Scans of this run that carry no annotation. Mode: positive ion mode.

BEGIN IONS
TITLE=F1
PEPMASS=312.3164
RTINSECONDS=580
91.049 94
98.983 260
106.064 136
107.046 123
116.103 129
121.099 136
135.967 104
163.000 102
172.118 107
209.076 95
210.106 100
212.200 94
213.105 94
221.858 90
245.139 92
254.131 95
266.111 117
270.268 90
291.923 92
296.112 124
310.301 138
312.318 999
END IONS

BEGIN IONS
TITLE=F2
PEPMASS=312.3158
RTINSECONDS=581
100.073 129
130.984 105
135.111 87
141.070 102
154.965 107
170.988 89
172.055 87
178.102 119
195.076 87
195.115 132
200.201 104
208.037 139
221.103 157
226.073 101
228.152 91
256.102 94
266.111 92
269.288 102
273.171 110
284.201 94
310.362 92
312.315 999
END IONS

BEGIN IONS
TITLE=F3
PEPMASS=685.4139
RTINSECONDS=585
117.080 66
148.927 82
156.993 64
158.957 78
177.008 70
184.982 60
242.882 62
284.824 78
299.956 75
301.110 64
344.212 71
347.251 89
351.233 84
355.069 65
357.200 62
373.226 60
437.898 80
445.757 64
483.747 68
682.574 73
683.426 71
685.414 999
END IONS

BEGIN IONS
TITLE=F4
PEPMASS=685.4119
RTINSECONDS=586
82.940 61
158.959 79
184.882 66
185.881 57
222.237 60
223.063 56
242.833 62
255.050 63
306.849 79
316.181 59
345.190 71
351.243 76
385.152 54
480.265 56
520.389 54
536.114 58
547.166 66
558.726 60
615.393 56
682.415 82
683.414 141
685.410 999
END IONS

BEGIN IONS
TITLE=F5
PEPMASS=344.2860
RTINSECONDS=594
72.894 55
77.019 66
128.118 55
136.051 55
174.100 58
202.996 58
210.101 66
226.247 54
229.159 56
244.095 59
258.174 54
272.190 55
274.131 65
283.033 58
286.993 63
297.181 60
301.138 61
303.055 66
315.237 55
327.177 62
328.256 68
344.285 999
END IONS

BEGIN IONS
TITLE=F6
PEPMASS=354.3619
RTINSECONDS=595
82.941 36
85.027 47
86.055 44
88.073 66
97.065 42
98.069 49
98.104 41
100.074 38
102.090 71
111.116 44
131.080 44
144.130 33
158.152 36
165.092 41
184.068 37
199.126 47
266.269 34
284.286 569
285.292 162
287.215 34
310.296 34
354.363 999
END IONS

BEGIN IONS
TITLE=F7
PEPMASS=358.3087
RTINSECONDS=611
110.068 68
125.954 81
143.083 81
145.099 72
153.128 79
156.134 67
172.130 73
174.126 74
190.122 79
191.181 72
198.126 81
212.110 68
217.078 70
230.153 70
244.170 73
245.115 69
253.182 73
286.149 68
302.247 77
314.192 67
328.258 101
358.308 999
END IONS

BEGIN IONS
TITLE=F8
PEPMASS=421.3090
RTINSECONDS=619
82.948 125
90.977 164
150.074 113
157.015 104
158.964 118
161.096 122
194.120 100
199.008 118
203.106 111
207.098 120
229.163 104
232.915 109
309.188 183
317.213 97
341.201 155
345.167 118
359.167 122
365.247 324
366.275 169
375.255 280
383.020 107
421.308 999
END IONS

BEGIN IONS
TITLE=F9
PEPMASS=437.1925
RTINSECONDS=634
107.075 115
140.006 106
143.005 103
158.996 123
162.995 99
175.004 94
177.008 103
179.099 103
184.888 153
187.219 101
209.114 110
220.160 108
223.101 94
231.062 101
255.058 251
283.171 103
304.131 115
306.176 99
325.216 280
344.149 124
389.204 96
437.192 999
END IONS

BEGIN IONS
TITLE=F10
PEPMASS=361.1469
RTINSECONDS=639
90.974 209
121.103 136
140.067 169
141.072 134
145.001 141
158.961 188
192.101 120
207.144 136
208.092 120
209.013 125
210.109 139
224.796 148
226.956 146
247.965 136
249.225 127
255.172 141
257.221 141
259.144 150
315.195 162
316.230 136
359.208 127
361.145 999
END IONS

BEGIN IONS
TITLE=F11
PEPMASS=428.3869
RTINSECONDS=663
90.972 62
124.043 68
158.965 117
195.063 67
201.016 61
220.998 81
226.950 64
233.073 64
235.027 84
243.072 64
255.068 80
288.140 64
313.204 66
348.885 76
373.234 72
385.152 82
386.249 68
389.228 61
393.210 69
398.340 66
426.156 74
428.388 999
END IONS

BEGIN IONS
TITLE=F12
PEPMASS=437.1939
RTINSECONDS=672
90.972 111
97.064 123
132.064 113
135.000 127
163.000 206
187.078 115
209.085 117
215.022 123
231.108 123
232.897 125
246.065 130
253.078 127
303.117 154
317.167 146
325.136 111
327.222 251
337.189 111
371.159 177
393.220 136
435.221 127
435.322 226
437.190 999
END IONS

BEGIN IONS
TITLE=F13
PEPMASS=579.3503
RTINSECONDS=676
90.978 109
163.002 94
182.985 89
183.098 76
184.977 100
202.945 97
205.043 73
222.220 99
239.023 102
255.058 149
259.093 82
260.862 94
305.019 86
307.064 84
309.032 77
327.227 296
329.232 97
349.305 79
485.197 94
491.307 77
575.701 94
579.351 999
END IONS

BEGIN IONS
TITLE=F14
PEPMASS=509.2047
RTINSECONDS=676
154.090 148
189.052 143
202.063 119
213.007 165
226.026 141
241.062 148
245.078 129
256.264 157
316.190 134
325.219 253
327.228 999
328.226 594
373.233 336
374.234 222
397.028 179
399.158 119
406.803 119
415.226 129
416.795 124
460.279 122
506.389 165
507.294 160
END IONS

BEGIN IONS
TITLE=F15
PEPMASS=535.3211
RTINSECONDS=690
104.995 95
111.010 108
146.956 106
151.077 153
158.964 124
184.086 101
197.939 111
213.016 121
228.024 95
228.964 173
267.060 111
271.152 111
285.951 111
287.119 96
333.157 103
351.087 98
355.275 110
371.171 98
403.159 131
416.077 115
477.826 131
535.324 999
END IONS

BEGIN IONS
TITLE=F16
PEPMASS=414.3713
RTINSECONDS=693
175.151 51
177.019 47
177.061 54
193.004 50
205.120 45
209.074 48
273.143 47
283.208 49
299.196 63
300.206 52
301.143 61
310.221 65
327.216 71
335.159 50
344.228 68
349.119 49
369.155 47
370.244 47
371.258 50
376.667 54
400.099 65
414.372 999
END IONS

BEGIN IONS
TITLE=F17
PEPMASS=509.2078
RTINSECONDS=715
66.922 86
104.995 99
217.079 88
237.057 99
257.069 93
262.866 101
268.084 99
315.190 105
325.214 152
326.223 93
327.227 999
327.299 91
341.191 88
343.265 129
347.083 90
371.214 97
373.235 306
374.995 90
385.812 96
393.128 97
463.226 112
507.245 91
END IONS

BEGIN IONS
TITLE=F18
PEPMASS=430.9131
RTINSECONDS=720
117.085 66
135.076 66
137.061 66
158.963 161
172.102 83
176.973 81
189.019 87
200.067 67
221.000 67
230.142 76
245.170 75
295.094 108
297.069 72
299.193 78
327.230 74
345.736 80
361.230 72
393.238 70
428.389 999
429.173 123
429.288 136
429.391 371
END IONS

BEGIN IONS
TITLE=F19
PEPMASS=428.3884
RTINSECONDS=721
90.978 42
96.093 62
125.097 49
154.964 46
156.988 56
158.963 87
217.076 48
227.027 43
233.074 43
237.041 41
255.064 43
260.836 43
261.074 51
288.157 45
291.154 60
300.164 45
338.943 43
382.118 57
413.267 46
414.379 44
426.862 43
428.388 999
END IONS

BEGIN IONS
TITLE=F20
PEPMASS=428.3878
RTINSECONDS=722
54.010 37
90.977 42
131.959 36
164.005 40
183.046 38
185.001 34
189.005 38
193.088 37
199.980 45
218.155 41
219.125 34
235.075 40
245.184 38
294.940 37
325.158 40
343.209 34
358.237 38
361.178 34
382.807 34
402.166 51
426.284 60
428.388 999
END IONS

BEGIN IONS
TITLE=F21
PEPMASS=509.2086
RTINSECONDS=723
90.976 131
125.093 144
163.001 310
192.937 121
193.006 169
228.072 126
233.077 164
253.125 139
273.097 129
274.795 129
303.227 159
324.252 131
327.229 999
328.236 364
335.079 124
340.208 159
343.228 216
347.146 134
371.254 131
373.231 312
438.211 149
507.332 325
END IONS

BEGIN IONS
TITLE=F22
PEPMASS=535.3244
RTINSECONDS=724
132.981 81
148.973 87
162.999 161
195.007 80
206.995 91
221.009 91
233.071 101
246.075 88
255.058 97
273.087 115
334.704 80
336.817 80
343.225 134
351.240 87
369.965 80
378.185 81
400.779 83
409.787 88
465.101 105
489.295 99
495.830 233
535.324 999
END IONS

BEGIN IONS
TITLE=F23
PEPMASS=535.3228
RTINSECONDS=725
90.978 370
116.066 138
122.111 98
158.965 89
163.005 94
230.975 97
232.979 105
245.003 100
246.958 95
261.132 89
263.069 92
283.088 91
334.064 98
367.103 108
396.168 84
419.123 86
441.801 92
445.863 89
449.208 87
489.339 111
506.429 108
535.323 999
END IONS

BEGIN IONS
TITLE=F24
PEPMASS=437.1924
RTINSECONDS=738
90.978 185
101.059 153
120.992 128
121.918 115
130.999 126
135.000 145
147.021 113
162.995 345
174.995 134
207.024 117
217.038 181
229.106 113
230.990 121
233.076 219
255.057 209
260.018 113
319.121 147
325.211 290
327.223 302
363.258 117
387.281 121
437.194 999
END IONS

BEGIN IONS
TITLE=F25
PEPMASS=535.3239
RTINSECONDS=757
90.985 92
158.964 99
163.111 89
169.062 97
194.067 92
221.007 89
234.074 89
259.129 89
274.133 105
313.120 97
323.161 95
339.181 95
343.226 117
355.054 102
369.269 94
430.278 92
465.217 90
469.368 99
493.093 90
497.881 89
504.614 95
535.326 999
END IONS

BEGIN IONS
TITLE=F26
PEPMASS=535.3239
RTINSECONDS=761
90.977 259
184.976 94
200.064 115
215.025 99
223.095 99
239.130 86
260.994 86
271.156 84
283.168 99
283.790 86
301.218 125
315.135 89
325.807 97
331.142 100
363.228 86
383.266 96
385.039 86
388.118 100
492.281 89
495.369 86
533.244 92
535.324 999
END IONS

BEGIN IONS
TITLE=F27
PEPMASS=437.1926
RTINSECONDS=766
112.121 104
158.073 95
162.908 84
162.998 127
174.999 87
176.010 86
188.080 102
203.027 104
203.064 92
255.060 176
261.222 104
279.005 101
295.113 93
303.114 167
325.209 153
327.227 156
349.171 90
373.229 129
376.123 86
381.328 92
393.340 89
437.191 999
END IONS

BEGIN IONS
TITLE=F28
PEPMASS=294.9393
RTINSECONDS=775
90.975 151
115.964 999
116.967 197
117.960 388
118.958 60
119.956 210
121.066 72
133.976 131
135.966 65
135.983 62
158.964 131
172.085 133
186.087 59
189.996 62
203.004 60
211.951 77
229.957 97
239.151 67
247.977 79
256.202 60
269.090 60
293.203 59
END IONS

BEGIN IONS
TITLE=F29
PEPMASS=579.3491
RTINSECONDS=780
90.976 111
177.016 82
189.016 95
233.073 79
255.053 85
269.081 145
310.074 77
327.231 309
328.230 93
335.002 79
354.002 80
373.234 188
438.194 90
441.091 92
441.136 80
442.423 129
515.063 87
533.372 85
534.332 85
576.405 92
577.127 98
579.348 999
END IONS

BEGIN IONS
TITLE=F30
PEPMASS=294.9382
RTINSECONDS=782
74.055 83
115.964 999
117.850 104
117.959 874
118.964 85
119.954 184
120.972 100
127.057 81
132.970 80
133.974 128
135.972 130
137.970 81
163.004 77
167.160 103
177.132 86
209.091 95
211.948 158
213.094 86
229.959 103
231.956 85
249.957 86
278.143 77
END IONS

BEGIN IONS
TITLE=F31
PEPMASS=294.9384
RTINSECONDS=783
76.932 86
95.088 93
97.066 89
104.863 88
115.963 999
116.967 88
117.959 704
118.969 96
119.954 104
126.963 81
129.941 80
131.998 78
133.973 192
135.970 118
158.962 170
196.986 80
203.005 81
211.946 104
229.954 192
230.963 80
254.281 82
293.172 158
END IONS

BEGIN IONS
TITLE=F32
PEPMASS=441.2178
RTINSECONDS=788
90.975 141
109.069 104
136.006 100
158.961 107
161.081 107
162.997 100
169.002 96
179.037 132
207.057 98
241.036 117
245.065 124
256.058 124
307.189 94
307.223 94
327.226 999
328.224 373
329.227 100
343.113 106
352.156 109
373.232 145
417.187 96
439.194 181
END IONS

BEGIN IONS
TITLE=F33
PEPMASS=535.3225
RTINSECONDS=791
90.974 99
162.998 89
180.981 104
184.976 127
201.074 105
213.111 105
227.025 104
265.817 112
270.982 89
300.932 100
301.809 89
302.206 92
317.128 97
318.792 94
343.209 89
354.248 89
462.391 123
467.380 105
489.214 94
515.396 109
533.353 120
535.320 999
END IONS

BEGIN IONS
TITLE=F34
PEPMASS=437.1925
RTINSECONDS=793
105.068 93
107.081 98
158.991 103
162.994 148
173.011 110
183.089 102
187.026 125
235.016 139
267.046 102
301.126 96
303.132 96
311.156 93
325.215 166
327.227 260
373.242 96
375.371 98
418.094 114
421.107 112
434.531 94
435.320 96
435.358 94
437.194 999
END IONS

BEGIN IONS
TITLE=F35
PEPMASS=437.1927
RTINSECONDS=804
119.010 112
133.988 92
135.006 212
158.964 100
162.993 117
185.020 90
185.050 87
191.000 115
227.076 93
231.062 100
239.053 90
273.133 87
285.088 100
297.148 86
303.119 87
330.911 101
355.792 92
358.967 114
390.271 103
435.228 188
435.315 148
437.193 999
END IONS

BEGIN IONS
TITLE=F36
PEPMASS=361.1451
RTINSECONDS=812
133.094 102
141.100 145
158.966 109
163.075 125
191.029 129
193.008 93
194.988 90
199.098 95
201.049 102
212.879 102
245.003 98
247.968 111
255.153 104
269.195 95
287.129 93
290.954 109
313.253 127
317.245 93
359.202 149
359.230 200
359.330 159
361.147 999
END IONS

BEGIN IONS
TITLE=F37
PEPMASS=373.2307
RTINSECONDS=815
106.085 80
129.907 107
151.155 89
159.144 89
163.037 91
171.997 109
188.134 97
207.020 154
227.037 146
234.081 115
234.976 91
236.124 89
257.103 106
257.159 91
258.009 106
279.148 94
285.185 81
325.210 210
327.183 83
327.228 999
356.185 88
371.216 99
END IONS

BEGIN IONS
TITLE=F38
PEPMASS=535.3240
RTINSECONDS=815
132.984 97
157.993 100
158.961 97
162.997 112
199.030 118
217.993 103
254.924 93
255.076 90
261.109 93
302.210 112
308.060 107
325.221 98
329.220 110
330.130 87
331.127 105
346.202 92
353.254 100
399.805 95
408.783 105
469.173 98
489.324 112
535.320 999
END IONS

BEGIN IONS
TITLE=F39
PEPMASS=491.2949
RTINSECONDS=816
130.159 119
164.995 88
181.010 104
181.120 104
184.882 109
185.047 96
199.053 94
209.110 103
217.081 91
235.989 116
269.090 98
276.775 96
283.181 89
318.797 111
343.208 106
354.980 96
375.814 93
420.165 103
425.200 106
445.291 96
489.325 91
491.297 999
END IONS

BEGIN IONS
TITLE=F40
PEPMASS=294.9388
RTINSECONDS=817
98.967 110
115.963 999
116.968 108
117.959 827
118.969 186
119.086 110
119.956 424
121.951 110
130.161 145
133.972 304
135.970 167
157.099 137
158.957 196
177.084 122
194.095 108
211.948 113
212.030 113
229.957 196
246.003 115
253.134 103
254.179 127
293.209 100
END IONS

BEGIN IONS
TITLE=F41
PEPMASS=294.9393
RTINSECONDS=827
85.888 72
115.964 999
116.950 70
117.959 915
119.957 164
124.072 68
126.967 113
128.063 72
131.002 72
133.975 305
134.979 83
135.076 72
158.987 66
188.012 75
189.131 79
207.095 66
211.942 93
213.945 72
215.179 83
229.957 152
231.888 92
293.187 76
END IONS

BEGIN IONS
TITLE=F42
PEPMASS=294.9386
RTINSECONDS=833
115.964 999
117.959 513
118.960 72
119.956 223
120.956 82
133.975 65
134.972 65
137.117 68
148.954 77
149.952 67
151.994 82
158.966 117
172.087 71
216.114 76
227.022 68
228.147 72
229.955 128
231.957 75
247.960 63
249.168 62
251.140 63
256.263 62
END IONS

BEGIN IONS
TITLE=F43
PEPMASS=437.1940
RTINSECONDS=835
90.976 107
98.965 146
107.095 121
127.997 111
135.004 104
158.994 96
160.990 103
187.029 98
196.983 116
200.999 103
203.152 103
214.990 101
251.136 126
255.055 155
297.073 98
305.127 104
327.232 205
347.213 96
395.187 111
420.259 157
435.335 103
437.193 999
END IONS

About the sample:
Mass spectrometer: maXis
Sample: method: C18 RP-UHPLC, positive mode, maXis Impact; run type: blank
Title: Breast Milk metabolomics - Solvent Screen
